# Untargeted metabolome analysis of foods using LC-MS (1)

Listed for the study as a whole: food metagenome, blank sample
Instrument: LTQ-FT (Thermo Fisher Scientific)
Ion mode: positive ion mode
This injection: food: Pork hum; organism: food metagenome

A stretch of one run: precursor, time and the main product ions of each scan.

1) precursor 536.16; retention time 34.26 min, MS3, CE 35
Ion m/z	I
526.85	100
520.88	69
503.29	68
498.50	43
524.67	41
497.53	23
500.98	22
455.75	17
491.23	14
355.21	13

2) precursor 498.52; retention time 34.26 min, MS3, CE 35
Ion m/z	I
489.18	100
465.40	60
483.40	54
487.47	45
455.32	37
416.75	36
480.94	35
486.81	18
449.75	15
460.35	14

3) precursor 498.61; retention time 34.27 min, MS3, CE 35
Ion m/z	I
487.21	100
483.16	68
489.41	63
360.38	50
465.55	40
459.95	38
381.39	22
409.29	20
454.30	19
388.12	18

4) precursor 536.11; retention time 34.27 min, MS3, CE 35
Ion m/z	I
503.22	100
498.63	84
524.86	69
521.14	32
460.32	26
454.60	20
492.85	17
527.10	15
503.92	13
527.77	12

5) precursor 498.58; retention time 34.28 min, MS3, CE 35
Ion m/z	I
465.70	100
422.58	74
488.85	48
487.28	46
481.53	44
483.33	37
454.27	31
456.19	29
351.78	26
460.29	24

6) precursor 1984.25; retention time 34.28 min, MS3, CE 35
Ion m/z	I
1958.10	100
1949.88	18
1883.85	9
1979.01	8
1966.81	7
1970.20	6
1941.89	6
1830.99	5
1946.59	5
1930.29	5

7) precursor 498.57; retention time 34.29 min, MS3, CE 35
Ion m/z	I
489.12	100
486.67	68
492.72	35
454.58	32
483.88	24
379.27	17
226.12	15
458.51	13
455.66	13
468.04	12

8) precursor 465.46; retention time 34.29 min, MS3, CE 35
Ion m/z	I
453.75	100
456.02	97
422.72	69
413.65	50
447.98	17
454.47	15
354.95	13
407.93	11
395.32	8
367.83	7

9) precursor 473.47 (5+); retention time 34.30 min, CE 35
Ion m/z	I
498.54	100
1978.81	51
465.46	47
1919.08	41
1931.79	36
422.47	34
655.12	30
463.29	27
649.58	22
758.46	21

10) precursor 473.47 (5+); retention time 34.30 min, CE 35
Ion m/z	I
498.38	100
465.50	88
498.98	62
655.40	50
536.17	38
463.15	38
1967.66	38
1994.03	35
422.55	33
374.20	31

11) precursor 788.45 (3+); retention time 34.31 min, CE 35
Ion m/z	I
746.12	100
1050.36	58
1998.10	48
1049.68	44
1984.48	24
1991.76	22
1928.90	17
1990.03	12
662.99	12
1996.82	11

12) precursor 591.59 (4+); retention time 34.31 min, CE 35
Ion m/z	I
536.34	100
498.54	54
747.27	34
617.32	25
730.91	23
758.58	22
697.80	21
574.17	20
693.38	17
740.39	17

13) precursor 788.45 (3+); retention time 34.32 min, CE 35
Ion m/z	I
1049.92	100
746.07	80
740.06	29
674.21	28
663.03	14
960.29	14
1988.85	12
1324.76	10
1960.67	10
1967.91	10

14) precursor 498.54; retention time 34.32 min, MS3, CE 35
Ion m/z	I
489.06	100
486.93	88
483.37	55
459.66	26
456.24	22
273.57	19
489.86	18
484.19	17
446.77	16
407.87	16

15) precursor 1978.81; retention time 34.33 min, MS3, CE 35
Ion m/z	I
1970.91	100
1856.25	54
1872.27	50
1954.03	45
1883.38	22
1937.95	21
1915.31	17
1944.48	16
1973.52	15
1933.13	13

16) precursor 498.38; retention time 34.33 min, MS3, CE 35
Ion m/z	I
489.34	100
487.05	70
483.51	56
465.76	30
226.17	25
417.60	22
460.02	21
454.19	19
484.95	18
361.40	12

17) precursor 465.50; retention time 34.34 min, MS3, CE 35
Ion m/z	I
456.20	100
450.68	90
453.70	51
387.82	41
444.77	34
310.85	25
454.37	24
413.22	24
225.96	19
302.27	18

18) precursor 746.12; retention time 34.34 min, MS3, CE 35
Ion m/z	I
663.13	100
700.16	66
447.81	53
624.66	49
560.25	35
615.09	29
674.35	28
734.23	26
731.72	22
669.19	18

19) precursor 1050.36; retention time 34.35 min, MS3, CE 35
Ion m/z	I
880.83	100
1032.65	47
775.65	41
756.73	36
774.73	24
707.75	22
871.99	20
944.86	20
997.40	15
944.19	15

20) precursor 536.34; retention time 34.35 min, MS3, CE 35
Ion m/z	I
498.31	100
503.10	74
524.89	30
527.03	29
494.35	17
492.92	16
521.43	15
525.50	15
455.51	13
489.43	12

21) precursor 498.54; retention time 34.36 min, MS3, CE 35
Ion m/z	I
489.38	100
465.93	73
487.25	57
460.80	39
351.90	35
455.55	34
387.90	30
454.12	28
469.33	28
459.34	25

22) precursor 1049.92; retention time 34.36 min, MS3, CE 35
Ion m/z	I
863.57	100
1006.47	96
1032.76	72
881.24	69
880.42	62
871.58	51
637.60	49
1020.50	49
758.03	47
739.45	43

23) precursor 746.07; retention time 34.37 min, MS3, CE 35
Ion m/z	I
734.47	100
663.03	73
674.15	57
565.14	34
362.19	33
683.35	31
730.75	27
700.15	23
289.17	22
677.54	20

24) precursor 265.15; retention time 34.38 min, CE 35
Ion m/z	I
120.05	100
219.06	48
247.01	19
248.19	4
117.99	3

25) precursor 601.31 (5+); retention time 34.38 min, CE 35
Ion m/z	I
705.09	100
660.24	27
752.76	25
733.73	23
632.21	20
664.35	17
700.76	15
564.22	14
1999.83	13
495.39	13

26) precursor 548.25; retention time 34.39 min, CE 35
Ion m/z	I
415.14	100
328.04	76
530.27	35
310.16	20
509.78	15
300.17	13
499.22	12
529.60	11
538.91	8
215.00	7

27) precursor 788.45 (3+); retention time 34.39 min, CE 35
Ion m/z	I
674.22	100
1049.94	78
959.89	74
746.58	72
745.83	57
1980.92	53
1050.78	31
740.08	27
1995.88	25
1960.29	25

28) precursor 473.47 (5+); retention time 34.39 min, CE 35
Ion m/z	I
498.56	100
465.45	83
1932.38	77
463.22	50
655.20	42
1993.43	40
1950.37	30
402.39	24
436.40	23
422.44	22

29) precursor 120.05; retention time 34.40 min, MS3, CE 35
Ion m/z	I
93.20	100
103.14	58

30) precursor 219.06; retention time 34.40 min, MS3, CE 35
Ion m/z	I
120.01	100
174.02	8
71.99	8
190.42	3

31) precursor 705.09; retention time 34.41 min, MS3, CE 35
Ion m/z	I
686.11	100
681.67	32
686.85	22
688.16	20
662.60	16
647.40	16
642.50	16
682.92	13
530.01	11
454.40	10

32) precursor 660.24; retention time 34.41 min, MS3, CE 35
Ion m/z	I
648.57	100
631.21	98
628.19	50
621.99	33
619.84	26
626.24	7
203.36	5

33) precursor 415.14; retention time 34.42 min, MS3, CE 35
Ion m/z	I
328.16	100
302.26	64
397.38	31
327.53	30
387.39	27
310.16	13
201.10	9
215.23	4
154.33	3

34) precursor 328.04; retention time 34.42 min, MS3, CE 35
Ion m/z	I
310.09	100
299.96	50
140.83	2

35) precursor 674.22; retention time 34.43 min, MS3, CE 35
Ion m/z	I
636.40	100
552.42	98
658.18	59
611.40	57
593.75	57
641.80	45
604.69	37
664.03	34
546.25	30
598.86	27

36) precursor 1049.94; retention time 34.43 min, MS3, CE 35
Ion m/z	I
944.66	100
774.66	70
1000.06	52
881.20	50
970.95	41
880.49	40
906.25	37
863.00	31
871.64	30
993.68	26

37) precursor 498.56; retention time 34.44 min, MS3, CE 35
Ion m/z	I
483.28	100
455.46	54
456.57	49
418.30	46
452.00	40
487.35	39
486.23	34
231.54	33
355.20	32
465.71	26

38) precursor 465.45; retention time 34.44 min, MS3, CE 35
Ion m/z	I
453.70	100
456.25	52
294.24	32
387.97	32
450.82	23
437.14	16
447.39	16
311.32	13
235.29	10
181.40	8

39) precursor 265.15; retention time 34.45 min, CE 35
Ion m/z	I
120.06	100
219.17	49
247.08	24
248.09	6
117.94	3

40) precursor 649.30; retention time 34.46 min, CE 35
Ion m/z	I
613.37	100
631.37	77
554.09	19
637.46	18
579.97	13
498.14	12
415.08	9
640.10	9
476.06	8
619.85	6

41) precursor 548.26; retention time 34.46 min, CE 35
Ion m/z	I
415.23	100
328.01	60
530.28	22
310.02	13
527.58	10
535.50	10
502.15	9
432.85	8
536.54	6
537.41	6

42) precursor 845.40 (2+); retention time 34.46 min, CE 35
Ion m/z	I
687.54	100
755.35	19
827.57	19
738.35	18
826.67	15
744.46	15
1162.66	13
737.29	12
756.38	11
785.50	11

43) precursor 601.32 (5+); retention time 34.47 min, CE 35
Ion m/z	I
752.78	100
705.10	50
1965.90	25
1953.49	24
660.39	20
682.75	14
1950.42	14
564.33	13
733.72	13
557.78	11

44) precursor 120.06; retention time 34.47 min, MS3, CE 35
Ion m/z	I
93.00	100
59.14	66
103.02	46
74.89	33

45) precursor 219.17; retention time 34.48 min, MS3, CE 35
Ion m/z	I
120.01	100
174.20	8
71.93	5

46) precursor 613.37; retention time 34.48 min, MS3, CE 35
Ion m/z	I
328.16	100
286.02	71
310.06	64
299.95	44
282.19	28
327.50	27
595.29	26
339.89	14
603.86	11
187.15	11

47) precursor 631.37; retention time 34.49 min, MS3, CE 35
Ion m/z	I
613.27	100
500.57	3

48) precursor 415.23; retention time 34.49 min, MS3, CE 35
Ion m/z	I
328.12	100
302.23	41
397.20	19
387.27	14
310.03	8
201.11	8
353.40	3

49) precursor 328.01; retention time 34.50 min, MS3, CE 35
Ion m/z	I
309.99	100
299.90	30

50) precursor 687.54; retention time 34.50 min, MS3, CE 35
Ion m/z	I
678.68	100
647.29	82
566.28	53
309.06	46
597.03	43
573.13	36
656.76	36
670.08	35
627.87	34
497.82	34

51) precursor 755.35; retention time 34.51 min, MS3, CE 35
Ion m/z	I
737.61	100
711.48	68
522.43	65
738.48	35
512.17	34
539.71	32
608.48	28
515.29	25
720.08	19
542.17	17

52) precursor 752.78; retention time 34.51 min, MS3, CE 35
Ion m/z	I
682.04	100
672.70	55
571.64	28
721.90	17
616.72	14
743.32	14
676.56	6
558.01	6
687.54	6
414.87	6

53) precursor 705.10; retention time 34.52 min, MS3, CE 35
Ion m/z	I
539.45	100
687.78	54
303.39	42
598.76	36
339.67	31
643.31	30
640.45	27
330.96	21
651.69	18
284.37	7

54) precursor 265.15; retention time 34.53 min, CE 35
Ion m/z	I
119.96	100
219.14	56
247.09	22
248.12	4
117.99	2

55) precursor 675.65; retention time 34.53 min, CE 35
Ion m/z	I
650.64	100
607.95	16
657.92	14
644.97	11
663.88	8
652.17	6
655.84	5
654.75	5
565.17	4
640.73	4

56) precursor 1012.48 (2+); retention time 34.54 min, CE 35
Ion m/z	I
1963.43	100
975.13	59
1952.11	45
966.21	28
1436.67	25
1692.71	23
879.51	23
1564.71	22
1308.64	20
995.71	20

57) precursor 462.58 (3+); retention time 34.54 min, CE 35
Ion m/z	I
595.64	100
429.84	18
397.49	7
644.01	3

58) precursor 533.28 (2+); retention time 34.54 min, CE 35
Ion m/z	I
524.49	100
477.02	60
473.89	32
597.64	12
855.40	12
498.12	8
502.63	8
468.63	7
595.56	7
809.48	7

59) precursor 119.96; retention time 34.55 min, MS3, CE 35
Ion m/z	I
93.10	100

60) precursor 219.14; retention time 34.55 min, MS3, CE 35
Ion m/z	I
120.00	100
174.11	11
71.93	7
190.33	3

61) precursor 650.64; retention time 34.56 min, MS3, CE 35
Ion m/z	I
608.10	100
602.25	27
639.09	17
624.40	16
609.79	13
467.00	12
524.28	11
601.65	10
514.52	9
371.25	8

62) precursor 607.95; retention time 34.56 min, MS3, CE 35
Ion m/z	I
584.73	100
506.49	77
522.31	77
193.49	58
524.23	47
573.36	43
257.05	38
565.36	36
394.91	36
452.42	21

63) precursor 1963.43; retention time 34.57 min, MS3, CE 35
Ion m/z	I
1935.94	100
1958.21	57
1882.28	44
1946.69	43
1953.34	35
1937.05	20
1960.55	18
1943.28	14
1940.75	13
1944.27	12

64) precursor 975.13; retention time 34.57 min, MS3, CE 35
Ion m/z	I
911.05	100
804.31	100
911.67	55
958.09	40
876.53	39
932.85	29
869.32	28
933.64	24
955.38	23
628.45	20

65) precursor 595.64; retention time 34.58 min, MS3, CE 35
Ion m/z	I
532.38	100
514.00	94
586.83	50
505.06	31
533.35	13
351.40	9
587.61	9
529.48	8
369.28	7
565.57	7

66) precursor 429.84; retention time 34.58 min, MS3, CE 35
Ion m/z	I
397.46	100
378.39	33
375.60	27
369.29	10
192.32	4
386.90	2

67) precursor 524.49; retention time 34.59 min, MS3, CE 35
Ion m/z	I
468.05	100
515.84	19
445.69	16
513.56	15
502.40	13
503.12	13
480.37	11
417.36	10
509.66	8
473.96	7

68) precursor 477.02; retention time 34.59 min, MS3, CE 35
Ion m/z	I
426.40	100
448.68	97
467.76	94
468.63	89
417.32	65
403.79	50
445.75	35
356.40	22
455.04	21
411.42	17

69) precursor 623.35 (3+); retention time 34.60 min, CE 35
Ion m/z	I
786.19	100
868.76	35
784.74	24
562.26	21
777.34	17
778.15	14
573.76	12
842.77	12
579.50	12
611.83	8

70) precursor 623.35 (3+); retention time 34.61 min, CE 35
Ion m/z	I
786.71	100
786.10	94
868.84	49
777.70	48
562.31	40
842.76	36
556.55	35
785.32	27
573.96	27
550.09	21

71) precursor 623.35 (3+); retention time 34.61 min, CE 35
Ion m/z	I
786.21	100
868.81	35
777.70	29
562.42	26
784.76	23
786.98	22
842.87	18
776.87	17
556.96	12
612.24	11

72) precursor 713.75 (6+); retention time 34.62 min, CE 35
Ion m/z	I
851.27	100
907.18	69
576.34	65
520.33	55
680.63	46
632.35	44
795.12	42
779.74	35
1817.43	29
638.61	27

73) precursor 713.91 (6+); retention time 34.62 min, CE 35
Ion m/z	I
851.20	100
576.50	81
907.23	72
795.12	57
520.33	56
779.76	44
638.68	44
632.41	42
1994.98	41
680.99	41

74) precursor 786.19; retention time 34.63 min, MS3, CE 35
Ion m/z	I
768.78	100
720.33	82
622.89	79
631.46	55
777.60	45
388.14	32
776.93	25
310.13	24
565.92	24
689.31	22

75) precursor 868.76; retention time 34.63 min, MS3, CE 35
Ion m/z	I
851.22	100
860.40	69
768.26	62
711.37	50
819.28	49
760.96	44
803.08	35
777.43	31
855.18	29
661.63	27

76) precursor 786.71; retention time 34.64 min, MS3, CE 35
Ion m/z	I
768.92	100
777.45	76
631.73	68
720.39	53
778.11	28
680.07	27
632.50	23
688.15	20
679.27	18
706.79	18

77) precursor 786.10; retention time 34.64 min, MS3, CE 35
Ion m/z	I
631.66	100
768.31	99
622.87	89
769.11	88
777.59	62
720.57	53
688.15	34
636.22	26
679.22	23
676.07	20

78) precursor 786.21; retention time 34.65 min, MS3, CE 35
Ion m/z	I
631.46	100
769.14	92
688.45	71
720.34	66
622.73	42
777.42	41
627.54	36
635.99	26
565.93	22
632.17	20

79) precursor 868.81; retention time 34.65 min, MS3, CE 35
Ion m/z	I
720.09	100
768.19	69
803.14	66
842.08	64
810.81	62
705.48	59
850.65	50
763.57	48
764.64	40
776.56	39

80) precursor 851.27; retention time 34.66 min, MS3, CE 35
Ion m/z	I
795.03	100
745.80	35
739.05	29
802.27	24
683.12	18
795.73	17
739.71	12
806.18	7
505.33	5
790.69	5

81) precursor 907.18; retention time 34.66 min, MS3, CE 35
Ion m/z	I
851.30	100
739.03	19
825.50	15
773.43	10
795.17	10
855.68	9
708.66	9
600.41	8
806.19	7
802.59	7

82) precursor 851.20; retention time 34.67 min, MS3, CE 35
Ion m/z	I
795.16	100
738.80	21
708.16	15
764.96	12
747.05	10
775.71	9
631.88	8
337.15	8
796.85	7
746.05	6

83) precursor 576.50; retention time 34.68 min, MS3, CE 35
Ion m/z	I
520.27	100
496.70	18
552.55	16
529.20	13
449.89	8
556.72	7
567.06	3
533.37	3
564.55	3
544.77	3

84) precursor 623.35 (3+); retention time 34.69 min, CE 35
Ion m/z	I
786.20	100
868.82	29
777.69	22
784.73	22
562.32	19
842.84	14
579.62	11
776.85	9
611.85	8
556.70	8

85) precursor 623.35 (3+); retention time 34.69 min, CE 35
Ion m/z	I
786.69	100
785.99	84
868.82	46
777.72	33
562.31	33
784.80	24
776.93	17
843.16	16
579.52	13
556.27	12

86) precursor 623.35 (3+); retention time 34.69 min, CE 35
Ion m/z	I
786.24	100
868.84	31
787.16	25
562.26	24
777.35	22
784.54	20
556.22	18
842.71	17
579.40	16
778.27	16

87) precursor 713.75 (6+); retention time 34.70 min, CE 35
Ion m/z	I
576.27	100
851.20	97
907.06	86
680.76	73
795.13	68
520.22	57
638.76	56
779.75	51
632.37	48
1982.50	35

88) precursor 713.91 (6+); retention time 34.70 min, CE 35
Ion m/z	I
851.16	100
576.44	64
907.25	57
680.64	48
1962.01	42
520.27	42
638.70	36
795.16	35
632.37	28
1942.98	27

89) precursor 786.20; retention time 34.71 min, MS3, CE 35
Ion m/z	I
768.85	100
631.52	91
623.29	55
720.01	48
777.36	42
636.06	34
769.51	30
672.44	23
679.84	20
720.72	19

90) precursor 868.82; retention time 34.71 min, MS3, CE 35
Ion m/z	I
851.52	100
775.83	75
720.73	59
762.40	58
711.07	52
777.03	46
819.35	46
850.36	45
810.67	44
746.59	35

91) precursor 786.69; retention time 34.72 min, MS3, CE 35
Ion m/z	I
631.72	100
778.24	89
777.48	85
768.91	65
720.03	60
622.84	42
769.67	41
688.19	34
672.52	33
679.60	29

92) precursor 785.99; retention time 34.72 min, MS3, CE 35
Ion m/z	I
768.83	100
631.49	82
777.72	77
679.56	58
622.66	52
689.39	46
719.94	42
388.19	37
712.02	32
582.86	31

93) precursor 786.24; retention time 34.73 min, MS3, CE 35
Ion m/z	I
631.60	100
720.24	94
769.06	75
777.76	52
622.79	50
768.38	35
679.86	32
776.89	31
588.15	28
573.34	27

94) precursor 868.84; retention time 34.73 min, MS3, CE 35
Ion m/z	I
851.61	100
711.49	54
768.58	48
607.56	35
842.51	34
712.65	28
777.17	28
627.50	27
666.09	27
812.01	19

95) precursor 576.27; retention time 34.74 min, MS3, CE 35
Ion m/z	I
520.24	100
553.06	70
520.93	65
543.94	62
567.13	54
564.79	46
509.58	27
557.19	17

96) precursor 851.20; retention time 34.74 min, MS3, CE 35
Ion m/z	I
795.11	100
738.92	26
708.18	13
773.53	7
746.29	7
721.88	6
818.47	5
764.55	3
774.98	3
802.19	2

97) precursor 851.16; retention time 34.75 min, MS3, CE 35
Ion m/z	I
795.11	100
739.73	31
739.08	25
795.99	16
745.84	16
665.55	14
746.93	12
607.49	10
674.34	8
805.72	8

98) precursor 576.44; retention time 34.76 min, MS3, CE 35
Ion m/z	I
520.28	100
543.78	18
520.93	17
528.82	13
472.79	11
510.97	10
521.63	10
453.27	9
552.49	9
415.19	9

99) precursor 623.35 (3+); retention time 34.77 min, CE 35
Ion m/z	I
786.24	100
868.82	29
777.77	19
562.21	16
776.68	15
579.49	13
784.55	12
842.69	12
611.97	8
785.44	7

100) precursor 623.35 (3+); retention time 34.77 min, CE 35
Ion m/z	I
786.21	100
868.84	30
562.33	30
777.47	21
842.83	18
785.28	16
784.53	15
787.07	14
778.18	13
556.45	13

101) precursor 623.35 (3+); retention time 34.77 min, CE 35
Ion m/z	I
786.66	100
785.94	86
868.77	61
562.38	48
777.68	31
784.72	29
579.52	19
573.77	19
556.67	16
842.94	16

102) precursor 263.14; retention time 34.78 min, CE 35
Ion m/z	I
166.04	100
217.17	92
245.12	56
103.94	47
246.12	34
215.12	20
131.82	13
159.92	12
203.10	9
201.16	4

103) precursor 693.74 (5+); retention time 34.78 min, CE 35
Ion m/z	I
836.46	100
683.47	55
1979.27	54
832.06	50
808.22	46
1964.96	37
1939.33	37
1884.15	32
1972.07	30
803.87	28

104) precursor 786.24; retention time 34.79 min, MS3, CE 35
Ion m/z	I
719.87	100
631.40	87
768.85	78
622.67	62
711.31	42
688.12	41
720.53	40
777.65	39
609.57	27
583.44	24

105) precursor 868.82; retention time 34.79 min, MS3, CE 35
Ion m/z	I
850.89	100
720.09	79
859.85	65
761.10	62
776.54	44
732.59	38
628.01	34
720.93	31
803.43	29
280.37	28

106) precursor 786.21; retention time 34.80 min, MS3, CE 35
Ion m/z	I
631.50	100
720.12	96
622.82	94
636.45	68
768.45	62
689.68	53
777.20	47
388.46	47
771.60	39
685.05	39

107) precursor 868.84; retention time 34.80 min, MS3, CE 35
Ion m/z	I
851.01	100
720.32	55
860.16	47
608.41	24
855.13	23
845.17	20
765.68	19
705.61	17
713.83	15
621.95	14

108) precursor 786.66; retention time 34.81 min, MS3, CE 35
Ion m/z	I
631.56	100
777.47	93
768.91	76
720.07	60
770.10	28
622.38	27
778.17	22
588.09	21
711.71	20
635.94	19

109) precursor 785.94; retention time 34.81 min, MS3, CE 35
Ion m/z	I
769.23	100
631.46	66
711.42	33
684.84	31
623.27	29
777.71	28
636.42	27
720.41	17
310.10	17
557.32	15

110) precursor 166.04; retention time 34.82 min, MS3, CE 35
Ion m/z	I
119.97	100
70.41	3

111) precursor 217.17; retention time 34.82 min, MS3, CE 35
Ion m/z	I
172.10	100
120.19	59
148.09	21
103.95	12
70.03	12

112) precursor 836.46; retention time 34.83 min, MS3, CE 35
Ion m/z	I
804.57	100
795.31	98
786.40	76
807.13	66
811.42	52
820.84	46
825.25	45
761.81	44
702.20	42
802.53	39

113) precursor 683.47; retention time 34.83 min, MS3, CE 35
Ion m/z	I
643.81	100
628.84	89
614.33	80
454.79	51
557.37	17
633.56	15
398.61	12
635.53	11
630.00	4

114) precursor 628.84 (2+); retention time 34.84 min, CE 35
Ion m/z	I
576.40	100
619.96	61
567.40	60
941.50	58
568.05	44
562.41	34
519.91	21
611.11	18
497.99	17
316.20	14

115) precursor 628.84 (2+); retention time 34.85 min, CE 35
Ion m/z	I
576.51	100
620.12	79
567.62	71
941.48	70
562.57	40
942.56	31
568.40	25
511.17	19
519.74	17
316.31	14

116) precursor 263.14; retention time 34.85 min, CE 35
Ion m/z	I
217.19	100
166.07	76
245.11	48
103.95	45
246.17	30
215.11	21
115.96	15
132.10	10
131.43	6
203.10	6

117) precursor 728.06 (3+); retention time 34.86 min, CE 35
Ion m/z	I
1999.13	100
862.35	12
1923.11	11
1019.34	11
954.77	9
1018.51	8
651.05	4
679.71	3
863.08	3
1009.92	3

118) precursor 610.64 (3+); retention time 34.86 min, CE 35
Ion m/z	I
806.53	100
863.05	78
863.68	42
539.20	33
575.87	24
749.70	14
598.42	13
585.12	13
599.26	13
808.17	10
